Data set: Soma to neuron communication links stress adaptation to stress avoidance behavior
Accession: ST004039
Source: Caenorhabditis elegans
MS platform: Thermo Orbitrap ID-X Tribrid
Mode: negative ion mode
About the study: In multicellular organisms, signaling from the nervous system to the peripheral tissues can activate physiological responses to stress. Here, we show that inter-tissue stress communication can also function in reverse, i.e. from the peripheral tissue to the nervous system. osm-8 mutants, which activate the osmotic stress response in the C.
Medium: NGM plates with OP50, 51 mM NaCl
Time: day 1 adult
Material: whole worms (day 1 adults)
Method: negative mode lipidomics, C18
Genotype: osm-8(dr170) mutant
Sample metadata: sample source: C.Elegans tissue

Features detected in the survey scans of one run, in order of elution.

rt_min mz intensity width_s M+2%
5.99 370.304 5.3e4 37 -
5.99 357.119 3.7e4 11 -
6.01 305.023 8.2e4 56 -
6.01 591.302 5.8e4 30 -
6.01 327.108 3.8e4 41 -
6.01 451.415 3.8e4 43 -
6.04 427.215 1.5e5 11 -
6.04 887.501 1.3e5 8 37
6.04 443.264 1.1e5 24 -
6.04 443.267 1.0e5 9 -
6.04 557.240 9.3e4 8 -
6.04 886.580 9.1e4 11 -
6.04 603.321 4.9e4 8 -
6.04 429.285 3.8e4 38 -
6.04 573.291 3.6e4 59 -
6.07 727.518 1.9e5 9 -
6.07 359.152 1.5e5 9 -
6.07 565.285 9.8e4 15 -
6.07 589.305 7.0e4 8 -
6.07 483.369 3.9e4 20 -
6.07 258.143 3.7e4 11 -
6.09 816.489 9.4e4 6 -
6.09 842.554 6.0e4 14 -
6.09 760.512 5.3e4 12 -
6.09 790.523 5.0e4 8 -
6.09 447.240 4.6e4 6 -
6.09 479.213 4.2e4 24 -
6.09 478.237 4.1e4 11 -
6.09 559.312 3.9e4 8 -
6.12 940.531 6.0e4 9 -
6.12 383.316 5.4e4 30 -
6.17 503.214 1.1e5 14 -
6.17 856.570 8.5e4 9 -
6.17 809.517 4.3e4 9 -
6.19 465.431 1.6e5 44 -
6.19 523.256 4.9e4 27 -
6.19 397.296 4.4e4 9 -
6.22 427.343 9.9e4 12 -
6.22 876.595 7.0e4 18 -
6.22 477.198 5.8e4 12 -
6.22 420.232 5.5e4 38 -
6.22 497.385 5.4e4 14 -
6.24 463.346 2.4e5 11 -
6.24 283.245 1.8e5 6 -
6.24 512.245 1.7e5 9 -
6.24 441.253 1.2e5 11 -
6.24 772.513 1.2e5 11 -
6.24 529.274 9.2e4 11 -
6.24 487.291 7.2e4 27 -
6.24 257.066 7.2e4 21 -
6.24 441.322 7.1e4 14 -
6.24 455.374 6.9e4 14 -
6.24 438.198 6.7e4 12 -
6.24 274.101 6.6e4 17 -
6.24 552.266 6.5e4 14 -
6.24 437.239 6.0e4 15 -
6.24 305.124 5.8e4 154 -
6.24 459.187 5.8e4 18 -
6.24 302.132 5.3e4 67 -
6.24 507.281 5.2e4 250 -
6.24 302.169 4.7e4 12 -
6.24 372.174 4.0e4 21 -
6.27 461.144 2.4e5 6 -
6.27 407.192 2.4e5 9 -
6.27 580.339 2.2e5 8 -
6.27 383.189 1.8e5 6 -
6.27 473.283 1.7e5 12 -
6.27 381.241 1.6e5 6 -
6.27 455.145 1.5e5 6 -
6.27 458.144 1.4e5 6 -
6.27 671.521 1.4e5 9 -
6.27 379.252 1.3e5 9 -
6.27 261.134 1.1e5 11 -
6.27 325.129 1.1e5 9 -
6.27 531.281 1.1e5 12 -
6.27 481.229 1.0e5 8 -
6.27 357.228 1.0e5 12 -
6.27 510.219 1.0e5 11 -
6.27 397.187 9.6e4 11 -
6.27 466.193 9.4e4 8 -
6.27 457.280 9.2e4 14 -
6.27 313.202 9.1e4 12 -
6.27 429.176 8.7e4 15 -
6.27 392.156 8.3e4 11 -
6.27 498.219 8.2e4 15 -
6.27 341.124 7.7e4 14 -
6.27 334.159 7.5e4 21 -
6.27 396.151 7.3e4 9 -
6.27 367.249 7.1e4 24 -
6.27 301.217 6.4e4 31 -
6.27 455.301 5.8e4 12 -
6.27 820.513 5.4e4 11 -
6.27 371.134 5.4e4 20 -
6.29 283.284 1.8e5 8 -
6.29 283.248 1.6e5 8 -
6.29 460.224 1.5e5 9 -
6.29 465.234 1.3e5 8 -
6.29 457.244 1.1e5 11 -
6.29 545.260 1.0e5 11 -
6.29 436.182 8.6e4 12 -
6.29 910.580 8.3e4 8 -
6.29 521.260 8.1e4 8 -
6.29 495.442 7.8e4 43 -
6.29 368.242 7.7e4 14 -
6.29 289.093 7.6e4 26 -
6.29 793.502 7.0e4 40 -
6.29 422.167 6.6e4 9 -
6.29 469.244 5.4e4 32 -
6.29 555.390 5.3e4 12 -
6.29 300.117 5.2e4 56 -
6.29 450.197 5.2e4 44 -
6.29 258.023 4.9e4 27 -
6.29 591.339 4.8e4 15 -
6.29 479.250 4.4e4 40 -
6.35 765.470 1.2e5 8 -
6.35 411.348 1.0e5 15 -
6.35 875.584 6.1e4 8 -
6.35 284.122 4.1e4 53 -
6.37 846.528 8.1e4 6 -
6.40 411.359 1.3e5 8 -
6.40 796.513 4.9e4 24 -
6.42 369.337 4.3e4 9 -
6.45 387.026 3.7e4 11 -
6.47 409.368 1.9e5 8 -
6.47 754.502 6.5e4 9 -
6.47 270.215 4.6e4 49 -
6.47 469.229 3.4e4 9 -
6.50 536.372 2.2e5 8 -
6.50 858.585 3.7e4 41 -
6.55 411.384 9.1e4 12 -
6.55 425.290 4.4e4 81 -
6.55 415.160 4.3e4 102 -
6.55 357.264 4.3e4 44 -
6.55 270.252 4.0e4 37 -
6.55 605.318 3.9e4 24 -
6.55 296.267 3.9e4 18 -
6.55 529.228 3.5e4 11 -
6.57 416.022 3.9e4 23 -
6.57 427.270 3.9e4 64 -
6.57 429.322 3.9e4 24 -
6.57 339.254 3.6e4 49 -
6.57 430.216 3.6e4 11 -
6.60 325.311 1.6e5 50 -
6.60 1048.550 8.3e4 12 -
6.60 896.565 7.2e4 8 -
6.60 311.113 5.3e4 50 -
6.60 441.213 5.3e4 14 -
6.60 872.543 5.0e4 9 -
6.60 589.287 4.9e4 18 -
6.60 575.271 4.7e4 114 -
6.60 483.369 4.6e4 14 -
6.60 543.281 4.3e4 49 -
6.60 397.296 4.2e4 35 -
6.60 485.275 4.2e4 32 -
6.60 362.190 4.0e4 15 -
6.60 455.338 3.8e4 32 -
6.63 309.280 1.8e5 8 -
6.63 887.519 1.3e5 9 -
6.63 311.295 1.3e5 11 -
6.63 870.528 7.9e4 9 -
6.63 258.143 5.2e4 78 -
6.63 257.212 5.2e4 35 -
6.63 517.229 5.0e4 116 -
6.63 455.374 4.9e4 21 -
6.63 411.311 4.9e4 63 -
6.63 292.192 4.8e4 30 -
6.63 281.103 4.7e4 46 -
6.63 499.327 4.2e4 18 -
6.63 860.499 4.1e4 8 -
6.63 471.296 4.0e4 32 -
6.63 429.285 4.0e4 47 -
6.63 483.332 3.9e4 15 -
6.63 499.291 3.8e4 21 -
6.63 443.301 3.7e4 61 -
6.65 369.228 5.6e4 43 -
6.65 359.244 4.6e4 110 -
6.65 478.237 4.2e4 37 -
6.65 399.311 4.1e4 8 -
6.65 607.333 4.1e4 38 -
6.65 402.221 3.8e4 20 -
6.65 416.237 3.8e4 64 -
6.65 547.239 3.8e4 23 -
6.65 392.200 3.6e4 32 -
6.68 774.529 7.3e4 23 -
6.68 459.187 3.9e4 21 -
6.68 326.314 3.8e4 11 -
6.70 753.470 1.4e5 8 -
6.70 634.399 1.1e5 6 -
6.70 856.570 5.8e4 27 -
6.70 718.493 4.8e4 6 -
6.73 267.160 3.6e4 32 -
6.73 448.227 3.5e4 34 -
6.75 498.219 3.7e4 20 -
6.78 646.347 9.7e4 8 -
6.78 818.487 8.5e4 8 -
6.78 844.570 6.4e4 11 -
6.78 773.516 4.2e4 14 -
6.78 387.026 3.9e4 15 -
6.78 397.259 3.8e4 24 -
6.80 299.006 7.3e4 79 -
